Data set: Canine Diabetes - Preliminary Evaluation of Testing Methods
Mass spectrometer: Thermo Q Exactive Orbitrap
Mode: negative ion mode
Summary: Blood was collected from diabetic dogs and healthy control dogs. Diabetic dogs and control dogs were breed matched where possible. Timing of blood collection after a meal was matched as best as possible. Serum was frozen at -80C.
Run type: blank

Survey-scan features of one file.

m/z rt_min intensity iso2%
123.0564 12.68 4.2e4 -
150.0671 12.68 3.8e4 -
95.0248 12.68 3.7e4 -
171.0670 12.68 3.6e4 -
175.0622 12.68 3.6e4 -
108.0202 12.68 3.4e4 -
121.0407 12.68 2.6e4 -
147.0676 12.68 2.5e4 -
88.9877 12.68 1.1e5 -
136.0516 12.68 9.9e4 -
134.0360 12.68 7.3e4 -
148.0516 12.68 6.9e4 -
125.0356 12.68 5.6e4 -
157.0518 12.68 5.5e4 -
118.0410 12.68 5.3e4 -
123.9021 12.68 4.8e4 -
152.0465 12.68 4.6e4 -
149.0468 12.68 4.4e4 -
164.0465 12.68 3.4e4 -
127.0513 12.68 3.3e4 -
113.0355 12.68 3.1e4 -
125.8999 12.68 2.9e4 -
126.0309 12.68 2.8e4 -
161.0464 12.68 2.6e4 -
172.0629 12.68 2.5e4 -
123.0201 12.68 2.4e4 -
186.0784 12.68 2.4e4 -
177.0781 12.68 2.3e4 -
191.0574 12.68 2.2e4 -
141.0305 12.68 2.2e4 -
138.0672 12.68 2.1e4 -
166.0621 12.68 2.1e4 -
124.0277 12.68 2.1e4 -
188.9331 12.69 4.6e4 -
82.0294 12.69 2.6e4 -
171.9470 12.70 3.2e4 -
197.1181 12.71 2.6e4 -
239.1288 12.72 8.6e4 -
413.9698 12.72 3.0e4 -
90.9799 12.73 4.3e4 -
177.9031 12.74 3.0e4 -
191.9310 12.75 3.2e4 -
346.9742 12.75 2.9e4 -
112.9986 12.76 1.2e5 -
329.1521 12.76 9.9e4 36
393.1005 12.76 9.1e4 -
351.1342 12.76 5.8e4 28
429.1506 12.76 5.1e4 -
441.1061 12.76 4.3e4 -
175.0623 12.76 4.0e4 -
164.0465 12.76 3.1e4 -
422.1040 12.76 2.9e4 -
423.1337 12.76 2.8e4 -
147.0675 12.76 2.7e4 -
439.1058 12.76 2.6e4 -
412.0747 12.76 3.0e4 43
193.1595 12.76 2.7e4 -
383.2417 12.77 4.0e4 -
351.2300 12.77 2.1e4 -
213.8798 12.77 4.2e4 -
240.9107 12.78 2.9e4 -
396.0001 12.78 2.8e4 -
177.0780 12.78 2.1e4 -
359.0838 12.79 2.2e4 -
110.0359 12.79 1.4e5 -
107.0249 12.79 6.9e4 -
108.0202 12.79 4.4e4 -
159.0673 12.79 4.1e4 -
104.0251 12.79 3.3e4 -
138.0672 12.79 3.1e4 -
121.0407 12.79 2.8e4 -
186.0785 12.79 2.7e4 -
413.0029 12.79 2.3e4 -
203.9388 12.79 2.3e4 -
136.0516 12.80 1.1e5 -
95.0248 12.80 5.0e4 -
113.0355 12.80 4.3e4 -
80.0249 12.80 3.2e4 -
99.0198 12.80 2.4e4 -
97.0405 12.80 3.2e4 -
90.0095 12.80 2.3e4 -
183.1388 12.81 3.0e4 -
100.9263 12.81 2.7e4 -
116.9609 12.81 2.6e4 -
140.0465 12.82 4.6e4 -
149.0468 12.82 4.4e4 -
127.0513 12.82 3.7e4 -
125.8999 12.82 3.0e4 -
191.0574 12.82 2.3e4 -
129.0306 12.82 2.2e4 -
137.0356 12.82 2.2e4 -
335.0510 12.84 2.3e4 -
238.0720 12.86 2.2e4 -
84.0086 12.88 3.5e4 -
214.0509 12.88 3.3e4 -
80.0249 12.88 2.3e4 -
99.0198 12.88 2.1e4 -
249.1493 12.89 4.5e4 -
147.9469 12.90 3.0e4 -
161.9028 12.91 3.3e4 -
229.1808 12.91 2.9e4 -
144.9429 12.93 3.7e4 -
249.1130 12.93 1.1e5 -
122.0361 12.94 1.2e5 -
263.1651 12.94 8.5e4 -
152.0465 12.94 4.0e4 -
150.0672 12.94 3.3e4 -
136.0516 12.94 1.0e5 -
164.0465 12.94 4.1e4 -
90.0095 12.94 3.8e4 -
104.0251 12.94 3.6e4 -
186.0785 12.94 3.5e4 -
108.0202 12.94 3.4e4 -
80.0249 12.94 3.1e4 -
147.0676 12.94 2.8e4 -
177.0781 12.94 2.6e4 -
202.0734 12.94 2.4e4 -
351.2305 12.94 9.7e4 29
174.9260 12.94 6.5e4 -
285.2071 12.94 5.0e4 -
120.9076 12.94 4.5e4 -
373.2127 12.94 2.8e4 -
102.9487 12.95 5.2e4 -
451.2289 12.95 2.8e4 -
415.1788 12.95 2.8e4 -
116.9621 12.96 3.5e4 -
116.8943 12.98 3.5e4 -
100.9265 13.00 3.0e4 -
243.1962 13.00 2.7e4 -
164.8972 13.00 7.1e4 -
121.9046 13.01 1.4e5 -
93.0073 13.01 1.1e5 -
112.9986 13.02 1.0e5 -
166.8944 13.02 2.8e4 -
117.9131 13.02 2.6e4 -
84.0279 13.03 3.2e4 -
104.0251 13.03 3.1e4 -
91.0260 13.04 4.5e4 -
90.0095 13.04 3.7e4 -
98.0356 13.04 2.1e4 -
116.8940 13.05 4.2e4 -
117.9200 13.06 2.9e4 -
150.8895 13.07 3.1e4 -
134.0360 13.08 8.8e4 -
121.0519 13.08 8.3e4 -
147.0676 13.08 3.1e4 -
124.0277 13.08 2.7e4 -
194.9734 13.08 2.5e4 -
313.2383 13.09 5.8e4 -
134.0724 13.09 2.3e4 -
131.0363 13.09 1.3e5 -
133.0520 13.09 8.4e4 -
149.0467 13.09 5.9e4 -
123.0200 13.09 3.1e4 -
191.0573 13.09 2.3e4 -
162.0672 13.09 2.3e4 -
99.0198 13.11 3.9e4 -
86.0244 13.11 2.2e4 -
84.0279 13.12 2.7e4 -
85.9460 13.12 2.4e4 -
89.0240 13.13 1.0e5 -
361.1630 13.13 4.5e4 -
266.1509 13.13 3.9e4 -
339.1811 13.13 2.8e4 -
90.9332 13.15 7.9e4 -
171.9317 13.15 3.7e4 -
116.9613 13.15 4.4e4 -
90.9331 13.16 8.8e4 -
371.2435 13.17 2.3e4 -
297.1527 13.18 7.9e4 -
266.1032 13.18 5.9e4 -
178.8422 13.18 2.2e4 -
118.9236 13.20 1.1e5 -
130.9360 13.20 4.3e4 -
116.9635 13.21 4.2e4 -
377.1056 13.23 2.9e4 -
406.1088 13.23 2.5e4 -
72.9925 13.25 3.0e4 -
347.1994 13.25 2.4e4 -
116.9615 13.25 5.3e4 -
313.2382 13.25 7.8e4 -
144.9425 13.25 3.3e4 -
84.0085 13.26 5.1e4 -
239.0676 13.26 4.7e4 -
151.0624 13.26 2.1e4 -
127.9419 13.26 2.3e4 -
271.2277 13.27 4.9e4 -
152.0465 13.28 7.9e4 -
135.0312 13.28 3.2e4 -
124.0277 13.28 3.2e4 -
166.0620 13.28 2.7e4 -
144.0567 13.28 2.2e4 -
161.0830 13.28 2.2e4 -
193.0729 13.28 2.1e4 -
234.9689 13.28 2.1e4 -
137.0469 13.28 2.1e4 -
116.8945 13.31 5.6e4 -
155.0462 13.31 2.8e4 -
162.0672 13.31 2.7e4 -
184.0628 13.31 2.2e4 -
194.9736 13.31 3.5e4 -
160.0627 13.31 3.0e4 -
141.0306 13.31 3.0e4 -
154.0621 13.31 2.9e4 -
202.0733 13.31 2.9e4 -
190.0734 13.31 2.7e4 -
116.0353 13.31 2.4e4 -
160.0516 13.31 2.3e4 -
129.0306 13.31 2.2e4 -
173.0467 13.31 2.2e4 -
178.0620 13.31 2.1e4 -
90.0094 13.32 1.0e5 -
104.0251 13.32 4.4e4 -
89.0142 13.32 2.8e4 -
300.0667 13.33 6.0e4 -
271.0640 13.33 5.9e4 -
290.0382 13.33 3.8e4 -
90.9799 13.34 4.2e4 -
271.2277 13.37 2.2e4 -
221.9028 13.38 2.8e4 -
179.9026 13.39 2.7e4 -
98.9065 13.40 2.2e4 -
90.9804 13.41 4.1e4 -
299.2227 13.41 2.7e4 -
90.0094 13.42 8.8e4 -
95.0248 13.42 7.9e4 -
144.0566 13.42 2.5e4 -
143.0460 13.42 2.1e4 -
157.8628 13.42 2.2e4 -
269.1309 13.45 9.6e4 -
112.9986 13.46 8.6e4 -
299.9188 13.46 4.8e4 -
116.9638 13.48 4.7e4 -
271.2278 13.48 2.6e4 -
90.9804 13.49 4.1e4 -
80.0249 13.50 7.1e4 -
202.0732 13.50 3.8e4 -
190.0733 13.50 3.7e4 -
184.0627 13.50 3.4e4 -
187.0623 13.50 3.1e4 -
198.0783 13.50 3.0e4 -
137.0468 13.50 2.8e4 -
110.0439 13.50 2.7e4 -
108.0567 13.50 2.7e4 -
193.0730 13.50 2.6e4 -
161.0831 13.50 2.5e4 -
135.0677 13.50 2.5e4 -
155.0362 13.50 2.5e4 -
108.0397 13.50 2.5e4 -
229.9160 13.50 2.3e4 -
164.0580 13.50 2.2e4 -
191.0939 13.50 2.2e4 -
213.0890 13.50 2.1e4 -
216.0890 13.50 2.1e4 -
96.0328 13.50 2.1e4 -
345.1314 13.53 6.5e4 -
309.1738 13.55 6.8e4 -
198.0783 13.55 2.9e4 -
229.9158 13.55 2.1e4 -
155.8656 13.56 1.1e5 -
118.9235 13.57 7.2e4 -
116.0353 13.59 2.6e4 -
229.0091 13.61 2.5e4 -
96.9693 13.61 1.2e5 -
152.9254 13.61 2.4e4 -
246.8861 13.61 4.5e4 -
101.9410 13.62 4.7e4 -
271.2278 13.62 2.1e4 -
193.9326 13.64 3.4e4 -
118.9234 13.64 8.6e4 -
116.8941 13.66 7.1e4 -
259.0357 13.66 2.8e4 -
208.0977 13.66 2.3e4 -
116.9637 13.67 6.2e4 -
112.9986 13.67 9.5e4 -
151.0624 13.68 2.1e4 -
313.2383 13.68 5.2e4 -
256.0977 13.68 3.6e4 -
113.9264 13.69 5.1e4 -
116.0353 13.69 2.8e4 -
141.0305 13.69 2.8e4 -
141.0669 13.69 2.1e4 -
353.2000 13.70 3.6e4 -
87.0083 13.71 1.4e5 -
340.8585 13.71 2.3e4 -
229.9370 13.71 2.5e4 -
362.8751 13.74 6.2e4 -
312.1717 13.74 4.2e4 -
116.8957 13.75 7.5e4 -
135.0676 13.75 2.6e4 -
96.0087 13.75 2.5e4 -
108.0566 13.75 2.4e4 -
147.0310 13.75 2.3e4 -
132.0204 13.75 2.2e4 -
89.0142 13.75 2.6e4 -
96.0564 13.75 2.5e4 -
137.0468 13.75 2.3e4 -
93.0283 13.76 2.2e4 -
112.9986 13.76 8.1e4 -
145.9416 13.77 1.1e5 -
509.1240 13.77 6.3e4 -
222.0771 13.77 4.2e4 -
271.2278 13.77 2.7e4 -
98.9389 13.80 1.4e5 -
108.9355 13.80 2.1e4 -
117.0604 13.81 2.8e4 -
116.7954 13.82 2.5e4 -
195.9057 13.82 2.5e4 -
510.1266 13.82 3.0e4 -
138.8601 13.84 2.1e4 -
178.0620 13.85 2.9e4 -
143.0461 13.85 2.3e4 -
137.8981 13.85 4.1e4 -
141.0306 13.85 4.0e4 -
183.9343 13.85 3.0e4 -
90.9807 13.86 4.0e4 -
187.9417 13.86 1.1e5 -
116.8944 13.86 8.3e4 -
748.5693 13.87 4.2e4 -
257.9189 13.87 2.5e4 -
211.0463 13.88 2.9e4 -
166.0397 13.89 3.9e4 -
313.2384 13.89 3.3e4 -
167.0373 13.89 3.0e4 -
297.2434 13.89 2.3e4 -
84.9902 13.89 2.3e4 -
433.1023 13.89 2.4e4 -
243.1962 13.90 2.9e4 -
140.8872 13.91 2.8e4 -
83.9301 13.92 2.6e4 -
233.1545 13.93 2.4e4 -
147.0311 13.93 2.3e4 -
200.8509 13.94 2.2e4 -
116.9619 13.94 8.9e4 -
112.9986 13.94 8.3e4 -
147.9469 13.94 2.1e4 -
232.9321 13.95 5.5e4 -
271.2278 13.95 3.9e4 -
173.0467 13.95 3.1e4 -
160.0516 13.96 3.3e4 -
257.1309 13.97 3.1e4 -
112.0517 13.97 2.6e4 -
250.8870 13.97 2.2e4 -
267.1600 13.98 2.4e4 -
108.0566 13.98 2.2e4 -
96.9693 13.98 9.9e4 -
187.0624 13.98 3.1e4 -
188.0577 13.98 2.6e4 -
146.0360 13.99 2.7e4 -
98.9389 13.99 1.4e5 -
102.9330 13.99 1.3e5 -
291.1599 14.00 4.4e4 -
844.5609 14.02 2.7e4 -
290.8535 14.02 4.3e4 -
170.0471 14.02 2.7e4 -
146.0551 14.02 2.5e4 -
156.0567 14.03 2.7e4 -
81.0453 14.03 2.3e4 -
146.0723 14.03 2.1e4 -
119.9241 14.03 3.6e4 -
155.0363 14.03 3.1e4 -
109.0042 14.03 2.4e4 -
214.0733 14.03 2.2e4 -
146.0472 14.03 2.1e4 -
147.9268 14.07 6.5e4 -
129.0306 14.07 3.7e4 -
183.9341 14.07 2.9e4 -
112.0154 14.07 2.6e4 -
116.7955 14.07 2.2e4 -
118.9233 14.08 5.6e4 -
773.5815 14.08 2.9e4 -
291.1600 14.08 4.6e4 -
117.0605 14.09 2.7e4 -
116.8953 14.09 8.9e4 -
147.0311 14.10 2.9e4 -
538.1269 14.11 4.8e4 -
116.9615 14.11 1.0e5 -
196.9719 14.11 2.5e4 -
247.1703 14.11 3.8e4 -
234.9688 14.11 2.2e4 -
299.2588 14.12 7.1e4 -
98.9389 14.12 1.4e5 -
118.9233 14.12 6.0e4 -
155.0363 14.12 3.5e4 -
210.0784 14.12 2.8e4 -
146.0552 14.12 2.6e4 -
146.0471 14.12 2.5e4 -
135.0565 14.12 2.4e4 -
157.8627 14.12 2.3e4 -
120.9965 14.14 6.5e4 -
132.0204 14.14 2.9e4 -
284.8414 14.14 2.2e4 -
361.2051 14.15 9.4e4 -
825.5492 14.15 2.6e4 -
90.9800 14.15 4.2e4 -
84.0198 14.16 3.1e4 -
170.0472 14.17 2.1e4 -
291.1600 14.17 3.2e4 -
747.5658 14.17 8.5e4 -
150.9163 14.17 5.6e4 -
